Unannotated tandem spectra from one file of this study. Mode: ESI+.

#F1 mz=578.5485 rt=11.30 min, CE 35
{[386.6935 18] [387.1950 9] [421.2040 56] [421.7057 24] [422.2047 8] [430.2093 25] [430.7106 11] [467.0504 11] [477.7463 100] [478.2477 59] [478.7481 24] [479.2500 7] [486.7514 12] [487.2536 8] [507.5976 8] [507.9330 5] [513.6015 17] [513.9359 14] [514.2706 7] [515.2623 18] [515.7634 11] [534.9424 15] [535.2766 13] [540.6205 10] [540.9503 12] [541.2836 8] [546.6249 13] [546.9590 12] [547.2938 6] [558.7784 9] [559.2804 5] [563.3061 10] [563.6395 10] [566.9665 5] [569.5416 8] [569.6431 6]}

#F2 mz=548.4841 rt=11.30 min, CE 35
{[226.1184 5] [264.2681 16] [308.2945 7] [456.7626 4] [484.2704 17] [484.5213 8] [484.7718 7] [488.7733 7] [506.5316 21] [506.7824 21] [507.0335 11] [527.6409 7] [527.9738 4] [530.5294 100] [531.5322 18] [539.2921 8] [539.5436 7] [539.7921 5] [541.4813 6]}

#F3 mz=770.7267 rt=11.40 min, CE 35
{[239.1117 16] [382.2550 12] [501.3130 100] [502.3156 27] [597.8137 78] [598.3152 54] [598.8177 16] [619.1324 17] [638.3716 21] [641.3294 19] [641.8299 20] [655.3016 20] [669.8406 38] [670.3417 31] [670.8434 10] [673.3130 24] [725.0359 46] [725.3771 31] [725.7049 38] [726.0384 15] [726.8861 11] [731.0401 20] [731.3750 28] [731.7084 13] [744.0569 17] [744.3855 25] [744.7160 19] [750.0489 26] [750.3840 33] [750.7163 20] [751.0509 10] [754.3710 30] [758.7192 70] [759.0530 96] [759.3867 65] [759.7213 30]}

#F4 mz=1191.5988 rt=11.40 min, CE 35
{[863.4829 4] [965.0236 11] [965.5246 10] [1046.0510 96] [1046.5511 100] [1047.0516 36]}

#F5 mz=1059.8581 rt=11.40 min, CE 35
{[657.2346 5] [853.3918 5] [911.4112 5] [911.6117 6] [911.8117 6] [923.9347 10] [924.1858 9] [924.4360 5] [943.8217 5] [944.0218 7] [944.2208 6] [974.4554 31] [974.7049 61] [974.9547 59] [975.2045 44] [975.4547 21] [975.7044 9] [1002.0436 4] [1002.2411 4] [1002.4392 5] [1014.9682 43] [1015.2183 92] [1015.4683 100] [1015.7184 77] [1015.9684 46] [1016.2186 20] [1025.2238 17] [1025.4740 33] [1025.7242 37] [1025.9749 28] [1026.2252 16] [1026.4767 6]}

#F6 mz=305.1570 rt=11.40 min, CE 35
{[175.0334 100] [176.0369 5] [182.1169 5] [261.1306 7] [276.8964 17] [281.8738 20] [287.1266 15] [287.2366 7] [305.1568 22]}

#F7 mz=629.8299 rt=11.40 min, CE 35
{[201.0870 6] [229.1182 26] [247.1288 8] [300.1553 5] [318.1658 11] [358.1606 12] [417.2342 6] [429.2341 5] [457.2287 24] [458.2320 4] [471.2501 5] [485.2716 9] [506.7688 16] [507.2704 7] [515.7749 6] [521.7555 8] [556.3085 6] [557.2935 18] [557.7940 10] [562.2848 13] [562.7836 11] [571.2902 100] [571.7912 64] [572.2923 15] [585.3245 6]}

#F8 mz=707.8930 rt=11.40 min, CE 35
{[345.1766 4] [358.1609 7] [411.2237 7] [413.2029 9] [431.2136 8] [477.7665 4] [489.2554 4] [526.2488 13] [535.2796 13] [535.7813 7] [559.3085 12] [575.8267 10] [576.3285 6] [584.8323 17] [585.3335 10] [591.8216 7] [592.3217 5] [600.8271 62] [601.3284 36] [601.8297 11] [612.3350 12] [630.3456 39] [631.3487 11] [633.3404 10] [633.8416 6] [642.3456 100] [642.8469 64] [643.3480 20] [651.3508 29] [651.8523 19] [652.3541 5] [657.3447 83] [658.3477 24] [684.8905 5] [685.8801 8] [686.3805 6]}

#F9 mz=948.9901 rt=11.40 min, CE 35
{[481.1601 7] [508.2881 6] [526.2506 6] [621.3733 9] [627.2984 14] [691.2968 59] [692.2997 17] [708.9147 6] [714.3310 6] [749.4303 10] [778.3288 30] [779.3315 9] [796.4009 9] [796.9028 6] [801.9465 19] [802.4477 17] [802.9488 6] [828.4004 28] [828.9021 23] [829.4022 9] [857.4620 9] [857.9620 9] [866.4676 43] [866.9688 41] [867.4706 15] [878.4733 19] [879.4765 8] [884.9429 7] [885.4443 8] [891.4123 6] [907.9863 11] [908.4858 13] [908.9863 6] [916.9916 100] [917.4923 99] [917.9936 40]}

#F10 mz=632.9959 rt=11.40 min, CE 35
{[213.0871 7] [259.0747 8] [277.0853 25] [295.0959 18] [406.1278 7] [445.1387 10] [463.1491 12] [481.1600 28] [482.1630 6] [503.7875 13] [504.2894 8] [534.9663 4] [551.3243 5] [560.3297 27] [560.8310 17] [561.3320 5] [571.9774 4] [572.3112 4] [577.9804 12] [578.3152 13] [578.6497 7] [594.8400 10] [595.3396 8] [603.8458 100] [604.3470 66] [604.8482 23] [605.3491 5] [605.6598 6] [605.9930 6] [611.6632 22] [611.9972 20] [612.3314 11] [620.9893 9] [621.3222 9] [621.3734 5] [621.6565 7]}

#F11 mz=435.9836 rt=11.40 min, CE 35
{[228.1329 6] [317.1953 14] [322.6764 7] [328.8333 7] [389.8705 18] [390.2043 6] [398.8679 7] [399.2032 14] [399.2351 6] [403.2090 10] [403.4589 10] [403.7099 6] [404.2146 11] [404.8775 49] [405.2116 19] [413.7715 8] [415.9695 14] [416.2181 15] [416.2606 22] [416.4686 9] [416.7179 6] [420.2257 38] [420.4742 55] [420.7240 44] [420.9744 14] [423.2140 41] [423.4644 41] [423.7149 25] [423.9656 7] [424.4819 28] [424.7316 32] [424.9814 16] [427.2244 34] [427.4713 100] [427.7217 64] [427.9720 18]}

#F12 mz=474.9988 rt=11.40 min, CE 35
{[166.0532 27] [213.0870 5] [259.0747 6] [277.0852 27] [295.0959 9] [435.2503 10] [438.4921 6] [438.7429 6] [442.9954 6] [443.2455 6] [445.1386 10] [449.9938 50] [450.2442 55] [450.4947 34] [450.7451 15] [450.9957 5] [454.4964 45] [454.7465 55] [454.9970 30] [455.2473 13] [458.9991 99] [459.2497 100] [459.5003 57] [459.7510 21] [460.0014 5] [461.4907 9] [461.7393 17] [461.9890 15] [462.2389 10] [463.1494 8] [463.9475 27] [464.2815 11] [465.9933 85] [466.2437 97] [466.4940 59] [466.7443 22]}

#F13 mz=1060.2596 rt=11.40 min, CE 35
{[657.2327 4] [853.1919 5] [911.4116 6] [911.6106 7] [923.6846 6] [923.9338 8] [924.1841 10] [924.4341 5] [943.6211 5] [943.8201 5] [944.0212 6] [944.2196 5] [974.4544 33] [974.7040 59] [974.9540 64] [975.2037 42] [975.4535 24] [975.7032 11] [1002.2417 6] [1002.4387 5] [1014.9676 44] [1015.2172 89] [1015.4675 100] [1015.7173 72] [1015.9677 38] [1016.2167 20] [1025.2231 16] [1025.4734 33] [1025.7240 36] [1025.9742 27] [1026.2241 13] [1026.4751 7] [1048.0909 4]}

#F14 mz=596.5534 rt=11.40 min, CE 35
{[197.0427 4] [256.0798 5] [274.0910 100] [275.0944 12] [292.1016 40] [483.5172 5] [575.9927 89] [576.3267 75] [576.6609 47] [576.9960 15]}

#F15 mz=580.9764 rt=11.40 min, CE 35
{[336.6579 15] [372.1764 46] [372.6781 17] [414.7209 26] [415.2224 11] [428.7185 48] [429.2198 20] [434.2427 22] [434.7427 11] [437.2320 16] [443.2481 14] [483.7423 17] [484.2363 25] [484.7367 11] [492.7478 100] [493.2494 53] [493.7485 11] [499.7902 14] [530.3041 39] [531.6032 11] [536.9585 20] [537.2765 66] [537.6093 74] [537.9425 38] [538.2765 13] [540.2849 13] [540.7802 15] [542.6334 51] [542.9676 45] [549.2901 71] [549.7917 39] [550.2932 11] [569.2971 24] [569.6274 48] [569.9604 34] [570.2947 12]}

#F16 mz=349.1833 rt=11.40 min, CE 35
{[135.0023 9] [175.0339 100] [176.0375 6] [206.1173 40] [279.1693 6] [289.0589 7] [291.1702 18] [303.1703 23] [305.1039 14] [305.1563 14] [306.9770 5] [321.0231 65] [325.8710 12] [326.9457 11] [327.1842 5] [331.1533 10] [349.1832 88]}

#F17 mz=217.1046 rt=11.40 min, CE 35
{[72.0808 6] [80.9479 13] [84.0808 8] [121.1012 4] [126.0914 38] [133.1011 9] [135.1167 6] [147.1167 8] [155.0702 11] [161.1324 8] [170.0962 5] [170.1176 17] [171.1492 5] [173.0804 8] [175.9920 5] [176.9718 87] [188.0920 5] [189.1022 10] [190.0031 10] [190.0858 5] [190.1074 4] [194.0023 8] [194.9738 93] [198.1124 100] [198.1487 10] [199.0865 4] [199.1155 12] [199.1449 9] [199.9878 12] [200.0707 8] [200.0915 14] [200.1281 64] [208.0140 18] [212.9843 15]}

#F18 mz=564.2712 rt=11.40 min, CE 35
{[282.1502 7] [319.1725 8] [398.2144 5] [416.2250 100] [417.2282 19] [527.7526 5] [532.2554 5]}

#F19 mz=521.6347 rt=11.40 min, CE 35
{[229.1546 53] [264.2686 7] [265.2718 9] [309.6714 7] [316.1866 9] [352.7070 8] [366.2134 38] [366.7077 20] [367.2063 8] [408.2249 7] [422.2214 12] [430.2425 20] [430.7386 12] [462.9299 7] [463.2628 9] [464.2785 10] [466.2580 26] [466.9257 8] [471.9330 19] [472.2618 65] [472.9296 18] [476.2756 8] [477.9370 9] [478.2654 6] [490.2738 6] [500.2949 8] [500.9581 37] [501.2919 18] [503.5011 67] [503.9541 11] [504.2813 9] [504.5051 12] [509.9574 100] [510.2889 90] [510.6217 41] [510.9548 14]}

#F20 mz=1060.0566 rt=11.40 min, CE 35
{[657.2334 4] [911.4108 6] [911.6102 5] [911.8120 4] [923.6835 5] [923.9351 9] [924.1842 9] [924.4351 4] [943.8208 6] [944.0213 4] [957.7501 5] [974.4548 33] [974.7042 64] [974.9540 62] [975.2039 39] [975.4537 19] [975.7024 6] [1002.2396 5] [1014.9683 44] [1015.2177 98] [1015.4678 100] [1015.7174 70] [1015.9680 39] [1016.2174 14] [1025.2235 14] [1025.4739 36] [1025.7238 37] [1025.9744 26] [1026.2249 14] [1026.4750 4]}

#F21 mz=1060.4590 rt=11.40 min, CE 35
{[657.2348 5] [911.4120 5] [923.6852 5] [923.9350 8] [924.1855 9] [924.4360 7] [974.4560 31] [974.7052 58] [974.9550 62] [975.2049 49] [975.4544 28] [975.7039 11] [975.9542 4] [1002.2408 4] [1014.9695 44] [1015.2187 91] [1015.4686 100] [1015.7180 75] [1015.9679 46] [1016.2182 21] [1016.4682 7] [1025.2242 15] [1025.4745 32] [1025.7245 35] [1025.9750 29] [1026.2253 17] [1026.4758 8]}

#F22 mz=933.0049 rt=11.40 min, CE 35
{[623.8418 9] [688.3631 31] [688.8651 17] [722.8735 9] [723.3768 7] [731.8791 12] [732.3795 8] [753.4006 7] [758.3917 18] [758.8944 15] [767.3977 37] [767.8996 31] [801.9090 43] [802.4099 38] [802.9107 9] [805.4070 13] [810.4580 17] [810.9139 49] [811.4140 37] [811.9163 11] [844.4545 11] [844.9523 10] [849.9452 9] [853.4586 24] [853.9601 23] [858.4512 68] [858.9522 56] [859.4520 19] [867.4564 100] [867.9576 93] [868.4597 21] [876.4614 10] [895.5469 9] [915.4944 14] [923.5417 23] [923.9994 23]}

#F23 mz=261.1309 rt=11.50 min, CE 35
{[106.0644 8] [122.0263 19] [139.1111 6] [170.0443 21] [192.9940 17] [198.0945 5] [217.1046 19] [219.0911 12] [219.8974 38] [219.9816 9] [233.1057 4] [237.9081 100] [237.9920 6] [242.1045 6] [242.1204 13] [243.1008 67] [243.1221 5] [243.1345 15] [243.2107 7] [244.1176 38] [255.9189 8] [261.1301 4]}

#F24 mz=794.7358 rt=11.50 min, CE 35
{[643.6859 22] [644.0199 22] [644.3539 11] [697.7038 88] [698.0375 100] [698.3713 56] [698.7052 19]}

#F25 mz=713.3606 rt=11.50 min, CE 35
{[246.1554 21] [249.0976 29] [267.1081 66] [324.6652 15] [362.1817 66] [380.1926 15] [508.2508 21] [587.2873 25] [587.7889 13] [624.6594 35] [624.9938 34] [625.3279 18] [630.8033 60] [631.3046 36] [637.2938 39] [661.6702 31] [662.0042 31] [662.3377 15] [667.6737 78] [668.0082 71] [668.3418 41] [668.6755 14] [683.6772 25] [684.0111 28] [684.3441 21] [687.0181 15] [687.3467 100] [687.8468 54] [688.3478 24] [689.6808 93] [690.0150 93] [690.3491 58] [690.6825 17] [701.3530 36] [701.6853 52] [702.0181 40]}

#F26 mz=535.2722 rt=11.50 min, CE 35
{[240.1339 20] [246.1557 24] [249.0978 18] [267.1085 46] [289.1471 16] [324.6657 100] [325.1669 29] [362.1822 22] [380.1933 16] [389.1871 35] [389.6885 13] [391.8608 60] [392.1950 36] [417.7085 13] [425.7427 24] [426.7143 13] [430.7347 91] [431.2360 41] [439.7400 84] [440.2417 42] [469.2586 26] [469.7601 13] [474.2507 18] [482.2196 38] [482.7208 16] [483.2561 62] [483.7575 30] [501.2649 21] [501.5991 15] [508.2516 50] [509.2550 12] [513.2607 12] [517.5128 67] [517.7632 78] [518.0139 46] [518.2642 19]}

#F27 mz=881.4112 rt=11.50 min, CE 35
{[274.0920 19] [400.2190 14] [728.8579 10] [729.1081 9] [763.8730 4] [768.1236 66] [768.3744 100] [768.6244 88] [768.8752 57] [769.1251 23] [769.3745 8] [808.6375 20] [808.8877 37] [809.1385 47] [809.3884 32] [809.6383 20] [823.0631 8] [823.4003 15] [823.7323 5]}

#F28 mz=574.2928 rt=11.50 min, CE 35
{[226.1181 24] [394.1678 44] [512.5261 45] [512.7764 21] [516.5322 29] [516.7814 38] [517.0290 46] [521.0335 33] [521.2830 24] [534.5369 65] [534.7873 63] [535.0376 57] [538.7925 92] [539.0433 96] [539.2937 61] [539.5443 19] [541.6796 21] [544.8823 64] [545.0821 100] [545.2825 56] [545.4833 25] [556.5445 31] [558.6831 18] [561.6887 19] [562.0852 23] [562.2852 56] [562.4846 53] [562.6865 34] [562.8856 23] [563.6836 57] [563.8848 53] [564.0842 63] [564.9783 25] [565.0900 20] [567.2897 27] [567.4852 32]}

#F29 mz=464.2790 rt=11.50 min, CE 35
{[208.0967 11] [225.1232 25] [229.1546 100] [230.1581 11] [242.1498 77] [243.1536 8] [316.1865 19] [371.1925 13] [384.7341 6] [389.7263 11] [390.2271 5] [398.7315 36] [399.2331 16] [407.7368 25] [408.2383 11] [441.2766 12] [441.7774 6] [446.2683 4] [446.7603 25] [447.2607 14] [447.7610 5] [455.2736 26] [455.7659 62] [456.2671 23]}

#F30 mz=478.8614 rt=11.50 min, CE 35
{[247.1286 31] [388.1951 42] [448.8396 7] [449.0395 11] [449.2411 10] [449.4411 7] [452.4415 100] [452.8419 79] [453.0436 31] [462.4546 6] [462.6536 7] [465.8570 63] [466.0567 65] [466.2575 41] [466.4567 22] [468.0545 24] [468.2554 10] [469.4592 51] [469.6598 48] [469.8600 34] [470.0608 6] [471.4537 11] [471.6574 11]}
